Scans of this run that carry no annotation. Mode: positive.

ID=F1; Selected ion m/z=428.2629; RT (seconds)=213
# M/Z|Relative intensity [%]
99.0457|16
101.0606|16
126.0614|16
132.0083|18
144.0888|19
145.0510|21
150.1038|23
161.0953|17
165.0932|18
175.1074|16
189.0926|22
193.0455|18
196.0845|21
203.1465|20
205.0812|17
221.1554|18
237.1425|19
238.0481|21
247.1348|17
249.1440|17
257.1248|17
267.1292|16
295.1560|18
295.1799|16
296.1867|16
319.1322|21
326.1792|18
337.1316|17
359.1750|17
371.1429|16
372.2295|17
377.1715|17
391.1997|17
416.9082|23
426.2865|48
428.2681|100

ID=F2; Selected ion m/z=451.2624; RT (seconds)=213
# M/Z|Relative intensity [%]
89.0603|21
117.0735|23
123.0786|20
137.0947|21
165.0497|21
184.0820|18
189.1091|17
197.0785|20
207.1282|25
208.0923|25
211.0908|22
229.1154|20
231.1365|22
240.0742|25
245.1457|19
249.1468|17
263.0793|24
267.1584|21
296.1559|18
308.1884|21
309.1261|20
309.1632|19
312.2396|18
332.1698|25
383.1979|21
399.1331|25
416.2555|19
430.1415|18
433.2180|19
433.2601|25
435.2325|18
449.1606|19
449.2182|18
449.2300|32
449.2451|38
451.2661|100

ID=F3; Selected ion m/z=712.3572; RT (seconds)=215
# M/Z|Relative intensity [%]
105.1113|19
119.0860|18
176.1736|15
181.0516|22
183.0997|15
184.0736|38
224.1119|17
225.1506|19
237.1762|15
245.0739|15
269.1606|16
321.1382|20
336.1741|16
341.0443|19
350.1738|18
351.1434|20
351.2119|20
354.2401|17
365.1400|16
383.1998|23
395.1958|15
424.1937|16
425.1356|16
425.2082|16
425.2627|19
426.1565|19
426.2100|16
427.2549|18
589.6963|21
598.2552|19
598.3017|17
609.2137|16
706.3918|17
710.1962|16
710.3492|31
712.3603|100

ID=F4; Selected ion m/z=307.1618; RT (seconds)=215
# M/Z|Relative intensity [%]
85.0103|11
85.0305|18
85.0526|9
87.0012|9
102.0590|11
113.0597|9
116.0200|11
121.0653|15
121.0981|10
123.0542|11
123.0874|9
124.0747|9
135.0828|11
139.0489|12
146.0985|9
151.0478|10
157.0988|10
162.0216|9
167.1028|10
169.0533|11
171.0829|12
173.0971|9
181.0145|10
187.1044|9
191.1382|12
198.1490|9
207.0593|10
249.1686|11
253.1357|9
270.1777|9
271.1548|11
284.1277|10
286.1858|11
291.1297|10
305.1660|13
307.1623|100

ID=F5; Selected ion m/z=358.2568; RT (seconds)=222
# M/Z|Relative intensity [%]
85.0281|10
95.0844|6
99.0808|9
116.0692|6
132.1087|8
143.1144|8
144.1000|6
144.1263|7
145.1106|6
149.1314|6
151.1602|6
162.0193|7
167.1401|9
168.1183|6
168.1457|10
173.0706|6
179.1409|7
184.0704|10
196.1423|6
198.0830|8
203.1091|7
205.0721|7
209.1504|7
226.0565|6
271.1536|6
275.1559|6
284.2245|8
296.1518|6
297.1690|10
311.1244|7
323.1239|8
331.1499|6
336.6812|7
341.1908|8
356.2417|100
358.2593|55

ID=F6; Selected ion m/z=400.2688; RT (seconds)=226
# M/Z|Relative intensity [%]
85.0287|25
95.0846|21
97.0619|22
99.0457|33
99.0786|30
123.1139|20
141.0755|22
144.1051|46
151.0892|21
162.1333|22
163.1492|22
167.0746|33
167.1054|25
169.0832|30
181.1245|23
184.1387|20
191.0640|20
197.1566|22
205.0641|20
211.0966|20
242.1460|21
245.1386|23
273.2241|23
282.2411|24
283.2122|22
325.1047|20
330.1080|22
334.2163|20
349.2015|34
351.1192|25
352.1332|25
367.2165|26
384.2043|20
385.2224|22
389.7005|21
400.2703|100

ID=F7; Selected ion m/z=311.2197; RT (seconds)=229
# M/Z|Relative intensity [%]
76.0219|22
87.0384|22
88.0819|23
99.0770|33
107.0847|21
120.0900|19
123.1183|21
127.1097|34
131.0741|19
133.0468|21
145.0605|19
145.1061|20
151.0136|28
155.1079|19
162.0208|100
163.0220|32
165.0901|41
167.1079|21
175.1474|45
191.1024|21
199.1442|26
211.1707|79
212.1706|22
221.1724|45
245.0645|25
251.1436|21
254.1507|25
257.1725|24
275.1498|22
283.1917|26
294.2137|32
297.2466|20
300.6934|24
301.1840|20
309.6928|28
311.2177|54

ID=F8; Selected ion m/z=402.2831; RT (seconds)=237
# M/Z|Relative intensity [%]
85.0269|7
97.1011|8
99.0792|11
101.0676|9
111.0847|9
112.0793|7
113.0936|8
125.0973|11
130.0524|12
135.1176|9
137.0970|9
163.1508|12
165.0574|8
175.1490|9
177.1663|7
184.1063|8
185.1643|8
191.1476|10
205.1566|8
221.1850|7
225.1208|8
240.1297|8
248.1199|9
259.1276|7
263.0695|7
284.1614|10
285.1694|8
325.1971|8
343.2214|9
346.2349|7
347.2324|7
369.0893|7
383.1508|8
384.1652|7
400.2455|16
402.2849|100

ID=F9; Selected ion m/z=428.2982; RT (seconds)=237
# M/Z|Relative intensity [%]
95.0477|17
95.0925|14
101.0656|15
107.0868|20
109.1138|15
117.0692|17
125.0938|25
133.1068|17
143.1052|15
157.1064|18
163.0627|14
163.1110|15
168.1135|18
181.0655|15
193.1451|14
195.0957|16
210.1197|15
223.1382|17
225.1208|21
227.1674|14
245.1384|18
271.1968|14
355.2318|14
367.2109|17
372.2448|15
373.2406|17
377.1714|15
391.2548|27
393.1900|16
393.2743|20
410.2056|15
410.2905|27
411.2338|22
412.3178|14
426.3417|16
428.2991|100

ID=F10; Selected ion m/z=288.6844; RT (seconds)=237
# M/Z|Relative intensity [%]
95.0846|29
121.0368|25
125.0973|29
133.1042|22
134.1078|25
135.1164|30
139.0486|31
152.1218|23
153.1330|36
155.0910|22
157.1014|21
159.1172|29
167.1466|25
169.1065|33
171.1183|22
173.1232|30
176.1076|18
184.1765|18
185.1399|18
191.1390|28
197.1337|22
198.0778|28
201.1248|23
201.1644|32
213.1632|80
233.1634|25
234.1801|21
253.1955|100
254.1957|67
256.1772|19
271.1692|23
271.2086|96
272.2104|31
273.2010|19
287.1435|26
287.1793|20

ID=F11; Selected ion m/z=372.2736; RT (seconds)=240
# M/Z|Relative intensity [%]
85.0288|6
94.0335|5
95.0847|5
98.0572|5
99.0812|26
100.0478|5
104.1052|8
107.0868|5
115.0739|5
125.0951|10
155.0687|5
163.0779|4
175.1538|4
181.1278|5
181.1592|43
182.1608|13
189.1364|5
194.1622|4
197.0762|4
197.1353|4
209.1561|4
213.1495|5
253.1888|7
254.1976|6
258.1156|4
272.2092|6
289.0838|6
295.1936|4
297.2089|4
311.1828|5
317.2175|4
353.1552|4
356.1882|5
370.1705|5
370.2569|100
372.2703|24

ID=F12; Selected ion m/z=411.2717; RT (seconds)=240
# M/Z|Relative intensity [%]
125.0968|22
131.0855|23
139.1167|22
143.1075|34
144.1099|22
145.1085|24
156.1145|24
157.0490|22
160.1211|24
162.1104|22
169.1039|26
171.0986|21
175.1469|34
183.0988|31
191.1410|26
198.1114|22
211.0589|21
213.1636|84
215.1346|30
228.0676|23
237.1548|22
253.1960|100
271.2007|30
272.2089|22
273.1615|25
280.2005|23
293.2061|28
309.2080|23
311.2159|28
317.1678|27
336.2217|21
351.1650|22
377.2822|27
391.2405|51
395.2277|22
398.3098|22

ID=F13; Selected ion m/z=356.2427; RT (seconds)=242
# M/Z|Relative intensity [%]
85.0300|28
95.0843|36
109.1033|23
129.0526|30
132.0768|23
133.1041|24
135.1204|30
144.1044|37
151.1484|29
165.1314|31
167.1104|28
168.0720|33
171.0802|30
177.1264|26
179.1411|32
181.0654|23
181.0901|30
186.1437|39
197.1202|27
197.1482|27
197.7890|35
203.1349|28
221.1167|24
231.0969|27
232.0879|30
249.1559|32
293.2155|28
297.1709|23
299.1826|29
301.1492|26
310.2016|28
318.1898|26
321.1558|27
328.1781|24
336.7511|29
356.2402|100

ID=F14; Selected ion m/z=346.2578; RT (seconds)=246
# M/Z|Relative intensity [%]
85.0249|10
111.0781|9
145.0534|14
146.0602|13
155.0886|10
155.1060|10
166.0928|11
171.0988|10
174.1049|8
177.0869|7
185.0777|11
185.1482|11
233.2000|8
241.1431|10
253.2026|17
254.2049|17
261.1514|11
269.1743|11
280.1074|14
283.1151|10
287.1794|8
287.2078|11
290.1923|12
291.2041|10
293.2194|10
299.1968|9
309.1928|8
311.2307|13
326.2225|10
327.2341|13
328.2363|9
329.2070|10
341.1292|10
344.2072|11
344.2327|9
346.2577|100

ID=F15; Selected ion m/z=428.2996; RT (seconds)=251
# M/Z|Relative intensity [%]
85.0287|12
91.0617|3
92.0870|4
93.0699|3
99.0417|3
99.0801|8
107.0478|3
109.0945|3
119.0860|3
129.0527|3
135.1315|3
141.1299|6
143.1052|4
144.0923|4
145.0551|6
147.1330|3
157.0964|5
161.1342|3
173.1287|3
191.1768|3
199.1162|3
208.1733|4
211.0943|4
213.1582|3
221.2117|4
225.1148|3
225.1819|6
225.2172|3
229.1546|3
231.1667|5
243.1076|3
244.1209|4
249.1860|5
267.1974|3
377.2797|3
428.2998|100

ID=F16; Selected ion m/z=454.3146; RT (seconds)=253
# M/Z|Relative intensity [%]
85.0280|13
91.0580|15
93.0700|16
99.0427|15
119.0891|13
121.1006|13
137.0971|16
144.1028|12
145.0558|18
149.1304|13
169.1221|14
177.0790|19
184.1010|14
191.1109|23
213.1618|13
229.1487|12
259.2112|12
260.1515|16
261.1482|14
292.1128|14
309.2103|16
318.2117|12
325.1659|15
330.1007|13
379.2010|16
383.2683|13
397.3846|13
421.2870|13
434.2197|12
434.2570|16
435.2494|13
439.3014|12
439.3849|12
452.2287|21
452.2985|39
454.3167|100

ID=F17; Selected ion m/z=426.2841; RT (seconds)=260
# M/Z|Relative intensity [%]
85.0288|46
91.0503|46
107.0868|51
113.0577|70
121.1005|70
123.0433|51
133.0997|42
135.0783|60
137.0989|60
139.0840|42
139.1028|44
155.1109|44
157.0865|44
162.1187|42
181.1264|68
189.0955|68
209.1395|49
215.1377|56
217.1647|42
221.1200|49
235.1718|60
247.1674|58
249.1815|44
273.2209|46
333.3033|51
351.1662|49
371.2774|49
384.0874|77
384.2826|46
390.2434|46
392.2642|49
407.2346|58
410.2624|63
411.2307|44
424.3021|86
426.2871|100

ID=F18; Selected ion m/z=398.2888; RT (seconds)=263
# M/Z|Relative intensity [%]
83.0534|5
83.0861|6
85.0306|4
97.1008|4
99.0299|4
99.0823|4
100.0890|4
109.0619|4
119.0883|4
121.0939|6
122.1084|5
144.0741|4
154.0883|4
155.1084|4
169.1040|4
181.1192|4
191.1783|4
192.1722|4
201.1560|4
202.1684|5
211.1391|4
224.1329|4
237.1849|11
239.1371|4
245.1177|4
258.1637|4
267.1259|4
268.1685|4
305.2240|4
315.2274|4
318.2080|5
339.2146|7
342.2556|5
362.2311|4
396.2063|7
398.2913|100

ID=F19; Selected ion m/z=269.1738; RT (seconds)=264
# M/Z|Relative intensity [%]
85.0291|43
87.0403|17
94.1142|12
127.0741|14
139.0487|27
153.1281|11
165.0728|18
167.1456|24
189.1201|23
200.0306|17
205.1154|19
207.0222|26
227.0913|17
229.9935|12
233.1574|17
247.0922|25
249.1248|15
253.1930|20
269.1744|100

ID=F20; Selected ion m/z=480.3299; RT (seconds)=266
# M/Z|Relative intensity [%]
99.0478|5
105.0686|4
107.0848|7
115.0526|3
117.0903|14
121.1008|6
126.0950|3
137.0575|3
139.0746|7
143.0874|4
160.1237|4
171.1196|4
174.1446|4
175.1327|12
181.0844|4
187.1139|4
189.1311|4
196.1125|4
208.0670|4
211.1054|4
223.1384|4
233.1738|10
254.0462|4
283.2392|4
291.2197|5
292.1326|4
293.1308|4
316.2502|4
330.1225|4
349.2060|5
427.2472|4
443.2547|5
457.1179|4
461.1574|6
478.3004|4
480.3336|100

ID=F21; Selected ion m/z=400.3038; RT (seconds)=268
# M/Z|Relative intensity [%]
85.0232|6
93.0700|6
95.0885|4
105.0686|5
109.0994|5
117.0693|5
121.0917|5
123.0831|5
123.1213|7
127.0652|7
127.1124|5
137.0972|5
143.1125|5
147.1163|5
149.1304|5
157.0521|4
161.1359|6
165.1266|5
168.1059|5
178.1858|6
199.1754|4
203.1739|6
205.1498|6
243.1047|4
247.0547|5
265.1378|4
269.1382|4
298.1059|5
309.1158|5
355.1633|5
359.1715|5
365.2546|4
381.2671|4
386.2254|5
398.2939|19
400.3055|100

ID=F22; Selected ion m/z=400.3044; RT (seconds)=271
# M/Z|Relative intensity [%]
85.0525|5
107.0908|5
125.1039|7
127.1099|5
133.1064|5
134.0686|6
135.1198|6
138.1412|5
139.1120|5
144.1026|8
145.0916|5
151.1041|7
159.0794|5
177.1158|5
179.1731|5
203.1378|5
207.1051|5
211.1195|5
217.1459|13
221.1948|7
239.1153|6
240.2306|8
245.1378|6
249.1151|7
249.1497|6
261.1832|5
267.1843|5
269.1704|6
283.1985|5
323.2274|6
349.2354|5
373.1769|5
377.1325|5
380.2910|5
398.2919|12
400.3059|100

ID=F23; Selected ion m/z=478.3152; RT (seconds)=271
# M/Z|Relative intensity [%]
85.0310|12
117.0706|6
133.0983|7
141.0920|4
144.1009|4
149.0694|4
149.0961|7
151.1167|4
153.1255|5
157.1013|4
159.1165|8
167.0873|4
169.0494|4
169.0975|6
174.1310|5
178.0606|5
187.1123|11
196.0732|5
198.1337|4
212.1248|4
213.1092|4
222.0992|6
227.1691|4
232.1092|4
245.1486|5
255.1771|4
257.1835|4
267.0638|4
280.1137|4
419.2012|4
421.2497|4
441.2522|4
445.2646|4
460.3217|6
475.4094|5
478.3159|100

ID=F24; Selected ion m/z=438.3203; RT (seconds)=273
# M/Z|Relative intensity [%]
85.0323|7
97.1011|6
105.0317|6
107.0860|12
111.0842|7
121.1094|6
123.0851|6
123.1158|7
133.1009|6
135.0851|9
142.9288|6
144.1010|11
147.1136|6
161.1331|6
163.1465|6
172.1107|6
179.0985|5
181.1243|5
183.0619|5
189.1281|7
196.1373|7
203.1434|7
209.0758|7
228.1727|6
237.0749|7
239.0106|5
239.1245|7
285.2869|6
293.1371|5
309.1713|5
349.1608|8
361.2214|6
421.3124|6
436.2364|7
436.2842|6
438.3229|100

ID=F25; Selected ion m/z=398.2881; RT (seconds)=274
# M/Z|Relative intensity [%]
93.0698|9
95.0476|13
99.0457|10
109.0679|12
109.1012|17
110.1056|8
127.1117|10
134.1054|9
135.1267|10
137.0666|8
139.0720|8
153.1254|12
159.0668|9
159.1064|12
159.1647|9
167.1026|10
173.1351|10
177.1664|9
189.1136|26
201.1585|8
209.1852|9
211.1368|8
219.1745|16
224.1326|8
227.1369|11
237.1824|22
241.1272|8
276.1447|9
287.1465|10
334.2378|8
339.2186|9
378.2780|10
381.2755|10
383.2715|9
396.2498|10
398.2869|100

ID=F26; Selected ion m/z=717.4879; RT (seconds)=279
# M/Z|Relative intensity [%]
99.0399|6
109.0662|6
142.1232|9
186.0872|6
221.1173|6
240.2329|100
241.0815|5
241.2337|13
242.2375|7
270.2471|15
271.2432|7
291.1772|7
343.2943|82
344.3010|16
345.3171|6
365.2789|37
366.2821|15
372.2762|7
374.2307|5
374.2894|15
374.3925|11
386.2873|16
386.3901|6
400.1888|7
404.0945|6
406.2591|7
427.1447|6
449.2457|6
486.2314|5
535.9061|8
544.1019|7
547.3817|7
566.3386|5
627.4330|5
685.3906|5
697.4187|7

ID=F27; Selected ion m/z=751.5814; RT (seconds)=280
# M/Z|Relative intensity [%]
163.0477|7
167.1083|9
171.0729|7
191.0726|11
191.1111|9
192.1422|8
210.0912|7
215.0650|10
227.1337|9
231.1490|7
240.2326|100
241.2359|13
243.1422|8
253.1459|12
263.2251|9
271.1186|7
289.1487|10
293.1686|7
317.0621|9
323.0904|8
325.1807|9
335.1897|10
343.2184|9
343.2968|90
344.2980|40
345.2913|8
349.2075|9
357.2044|8
372.0919|8
372.2071|10
527.1278|9
627.2635|9
640.8428|11
711.9673|9
720.4039|9
736.4259|8

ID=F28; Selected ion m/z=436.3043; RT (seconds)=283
# M/Z|Relative intensity [%]
85.0259|10
95.0845|12
101.0956|16
103.0431|11
111.0821|12
117.0963|13
119.0838|12
121.0587|13
131.1074|48
133.1042|9
137.0960|15
160.1260|11
161.1318|12
177.1291|10
177.1635|10
188.1203|11
189.1470|12
207.1252|9
220.0845|11
239.1800|11
247.2064|9
255.1676|12
263.0856|9
267.1583|11
279.1480|10
293.2088|10
305.1715|19
312.1937|10
329.1313|13
331.1613|10
338.1413|11
416.1601|12
418.2509|11
434.2206|10
434.2924|13
436.3032|100

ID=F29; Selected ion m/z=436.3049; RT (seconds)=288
# M/Z|Relative intensity [%]
85.0309|3
93.0740|4
99.0787|5
105.0719|4
107.0850|3
117.0695|3
117.0954|3
119.0853|8
133.1021|3
135.1171|5
137.0648|4
144.1092|4
157.0469|4
160.1190|3
161.0957|12
171.1590|3
177.1243|7
189.1588|4
192.0954|4
209.1543|4
220.1118|3
235.1712|3
257.1967|3
258.1899|4
276.1972|4
292.1093|3
293.1279|4
294.1571|5
315.1150|4
377.2278|5
402.2674|3
408.0436|4
420.2339|4
421.0344|3
433.1920|3
436.3058|100

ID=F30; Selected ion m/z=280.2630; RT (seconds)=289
# M/Z|Relative intensity [%]
93.0567|32
112.0754|22
119.0820|17
123.0369|27
124.0374|13
134.0736|25
135.0439|17
139.0748|16
156.1099|25
168.1423|19
183.1002|24
183.1757|9
184.0743|24
211.1029|14
227.0408|16
235.2395|22
238.9775|14
244.1371|18
248.2431|13
249.2480|13
250.2520|14
251.2674|19
260.2290|10
260.7690|5
261.1937|17
261.2291|17
262.2559|23
263.1898|19
264.2376|20
278.2502|17
280.2632|100

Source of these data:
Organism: Homo sapiens
Mass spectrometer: maXis
Preparation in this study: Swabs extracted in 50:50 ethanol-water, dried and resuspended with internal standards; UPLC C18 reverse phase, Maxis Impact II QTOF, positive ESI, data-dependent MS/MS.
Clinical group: healthy
Method: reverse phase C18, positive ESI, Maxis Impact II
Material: skin swab, armpit
Time: Week 9
Study: Lululemon clothes study
